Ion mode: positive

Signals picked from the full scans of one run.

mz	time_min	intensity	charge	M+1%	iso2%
460.255	3.33	1.7e1	-	-	-
757.208	3.34	4.2e1	-	-	-
111.019	3.34	2.4e1	-	-	-
130.004	3.34	1.0e1	-	-	-
132.106	3.35	8.1e0	-	-	-
100.508	3.36	7.1e0	-	-	-
599.162	3.37	6.1e1	-	-	-
581.149	3.37	4.2e1	-	-	-
581.158	3.37	2.3e1	-	-	-
347.138	3.37	7.1e0	-	-	-
112.017	3.38	1.1e1	-	-	-
112.972	3.38	6.1e0	-	-	-
551.918	3.40	5.1e1	3	76	-
111.983	3.41	1.0e1	-	-	-
209.087	3.41	7.1e0	-	-	-
186.958	3.42	2.9e1	-	-	-
144.068	3.42	8.4e0	-	-	-
147.047	3.42	4.8e1	-	-	-
145.936	3.42	9.7e0	-	-	-
449.233	3.42	6.6e0	-	-	-
113.965	3.43	4.8e1	-	-	-
141.964	3.43	2.9e1	-	-	-
159.960	3.45	1.0e1	-	-	-
447.242	3.46	1.6e1	-	-	-
505.203	3.46	1.0e1	-	-	-
416.234	3.46	8.1e0	-	-	-
197.081	3.47	3.5e1	-	-	-
145.931	3.47	1.1e1	-	-	-
141.960	3.48	3.6e1	-	-	-
279.140	3.48	3.2e1	-	-	-
344.188	3.48	2.1e1	-	-	-
158.003	3.48	1.8e1	-	-	-
583.164	3.49	4.5e1	-	-	-
615.322	3.49	8.1e0	-	-	-
476.258	3.49	8.1e0	-	-	-
374.230	3.50	4.7e1	-	-	-
336.199	3.50	8.1e0	-	-	-
460.279	3.50	7.1e0	-	-	-
128.952	3.51	4.0e1	-	-	-
116.068	3.52	1.8e1	-	-	-
115.969	3.53	1.0e1	-	-	-
300.196	3.53	2.0e1	-	-	-
457.110	3.54	5.9e1	-	-	-
335.040	3.54	1.3e1	-	-	-
177.056	3.54	9.1e0	-	-	-
112.019	3.54	8.1e0	-	-	-
127.076	3.55	6.0e1	-	-	-
293.123	3.58	4.2e1	-	-	-
130.966	3.58	3.5e1	-	-	-
377.189	3.58	1.0e1	-	-	-
112.961	3.58	8.1e0	-	-	-
645.109	3.59	2.8e1	-	-	-
611.113	3.59	4.3e1	-	-	-
707.057	3.59	2.4e1	-	-	-
614.133	3.60	5.6e1	-	-	-
608.104	3.60	4.9e1	-	-	-
607.601	3.60	4.0e1	-	-	-
597.148	3.60	2.9e1	-	-	-
563.144	3.61	5.7e1	-	-	-
327.210	3.61	5.1e1	-	-	-
338.551	3.61	1.9e1	-	-	-
459.268	3.61	1.0e1	-	-	-
182.965	3.61	7.4e0	-	-	-
746.006	3.62	8.1e0	-	-	-
110.020	3.63	1.0e1	-	-	-
369.111	3.64	4.4e1	-	-	-
141.961	3.64	3.0e1	-	-	-
468.044	3.64	2.2e1	-	-	-
295.167	3.65	5.8e1	-	-	-
449.111	3.65	5.2e1	-	-	-
467.122	3.66	4.4e1	-	-	-
130.970	3.66	3.9e1	-	-	-
444.216	3.67	6.0e1	-	-	-
565.158	3.68	2.7e1	-	-	-
212.166	3.68	2.1e1	-	-	-
457.118	3.68	2.0e1	-	-	-
111.985	3.68	1.5e1	-	-	-
116.071	3.68	1.0e1	-	-	-
263.145	3.69	4.4e1	-	-	-
110.018	3.69	1.1e1	-	-	-
148.051	3.70	8.1e0	-	-	-
745.231	3.70	8.1e0	-	-	-
130.967	3.72	4.3e1	-	-	-
112.014	3.73	1.5e1	-	-	-
186.954	3.74	3.4e1	-	-	-
115.964	3.74	1.0e1	-	-	-
346.218	3.74	6.8e0	-	-	-
141.964	3.75	2.5e1	-	-	-
158.002	3.75	1.8e1	-	-	-
693.080	3.75	2.9e1	-	-	-
667.857	3.75	1.7e1	-	-	-
100.510	3.75	1.0e1	-	-	-
681.075	3.78	5.7e1	-	-	-
1794.343	3.79	5.2e1	1	121	71
1217.223	3.79	4.4e1	-	-	-
609.111	3.79	4.2e1	-	-	-
636.076	3.79	2.6e1	-	-	-
263.144	3.79	2.3e1	-	-	-
1183.277	3.80	3.5e1	-	-	-
1213.199	3.81	2.1e1	-	-	-
